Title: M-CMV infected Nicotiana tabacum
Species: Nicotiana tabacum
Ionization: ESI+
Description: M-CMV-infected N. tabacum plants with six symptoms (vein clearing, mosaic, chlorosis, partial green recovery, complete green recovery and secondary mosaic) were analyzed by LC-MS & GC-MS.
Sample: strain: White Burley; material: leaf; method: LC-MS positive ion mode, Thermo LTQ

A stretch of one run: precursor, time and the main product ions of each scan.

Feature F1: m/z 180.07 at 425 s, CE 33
162.95=100
132.97=71
134.05=69
135.10=21
161.96=18
160.89=14
131.91=11
150.97=6
122.88=4

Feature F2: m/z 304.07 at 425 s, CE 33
286.87=100
199.11=18
285.47=4

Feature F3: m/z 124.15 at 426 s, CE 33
106.94=100
123.86=65
67.88=8
105.96=5

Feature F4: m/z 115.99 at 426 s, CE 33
83.89=100
115.93=84
96.93=15
86.97=7
88.03=4

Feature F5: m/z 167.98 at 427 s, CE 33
149.98=100
151.04=73
149.08=43
120.88=41
140.06=29
122.06=22
83.96=15
139.01=15
122.90=6
84.82=6
131.95=5
167.87=5

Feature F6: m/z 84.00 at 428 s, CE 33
83.82=100
83.18=3

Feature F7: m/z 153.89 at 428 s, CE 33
135.86=100
135.04=21
124.94=6
136.88=4
125.75=4

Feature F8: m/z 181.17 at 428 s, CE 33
134.02=100
132.95=62
162.95=32
134.99=32
161.94=6
163.97=6
131.93=5

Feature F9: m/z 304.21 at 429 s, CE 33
286.84=100
199.06=14

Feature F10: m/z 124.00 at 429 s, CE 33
106.87=100
123.95=62
67.80=8
105.92=4

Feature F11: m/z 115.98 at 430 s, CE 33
83.88=100
115.97=70
96.87=14
86.92=6

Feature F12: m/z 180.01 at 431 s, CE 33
162.97=100
133.08=59
134.05=52
161.98=22
135.05=18
132.06=14
160.97=13
150.96=7
152.10=5
123.01=5

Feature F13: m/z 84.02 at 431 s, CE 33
83.86=100
83.02=1

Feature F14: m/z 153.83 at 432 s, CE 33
135.86=100
135.08=20
125.03=5
106.98=4

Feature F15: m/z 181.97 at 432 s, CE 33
134.00=100
133.00=45
134.96=39
163.83=28
136.01=7
162.89=7
165.02=5

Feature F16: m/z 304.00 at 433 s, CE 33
286.83=100
199.04=19

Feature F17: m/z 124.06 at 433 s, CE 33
106.96=100
123.81=69
67.90=8
106.13=6

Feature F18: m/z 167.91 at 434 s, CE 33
149.87=100
150.99=72
120.86=56
148.97=56
140.00=36
121.85=26
139.06=20
83.81=15
122.97=7
167.89=6
136.13=5
84.95=5
131.98=5

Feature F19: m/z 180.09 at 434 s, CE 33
162.97=100
134.05=74
133.06=69
134.99=24
161.99=22
131.95=12
160.99=11
150.82=7

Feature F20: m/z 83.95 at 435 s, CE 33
83.90=100

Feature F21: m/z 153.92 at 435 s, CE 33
135.83=100
134.94=12
124.86=4

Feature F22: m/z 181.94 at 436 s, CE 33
133.97=100
132.95=48
135.01=37
163.84=23
163.12=8
136.09=5

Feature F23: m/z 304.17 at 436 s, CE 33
286.97=100
198.95=17
286.25=14

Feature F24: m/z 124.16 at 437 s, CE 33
106.95=100
123.95=78
67.81=9
106.24=8

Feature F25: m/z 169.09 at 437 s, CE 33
141.02=100
151.02=37
152.05=13
149.96=12
140.06=9
121.85=6
122.92=5

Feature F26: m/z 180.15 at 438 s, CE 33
134.07=100
162.93=97
132.99=74
135.01=27
161.92=18
131.94=11
160.88=10
150.94=6

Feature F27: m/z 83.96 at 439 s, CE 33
83.91=100

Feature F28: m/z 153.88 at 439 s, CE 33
135.88=100
135.10=13
124.96=4

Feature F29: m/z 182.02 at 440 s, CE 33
134.09=100
133.07=48
135.03=37
163.95=31
163.07=7
136.02=5
165.12=4

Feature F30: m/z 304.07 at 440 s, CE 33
286.97=100
199.07=20
286.33=17
285.68=6
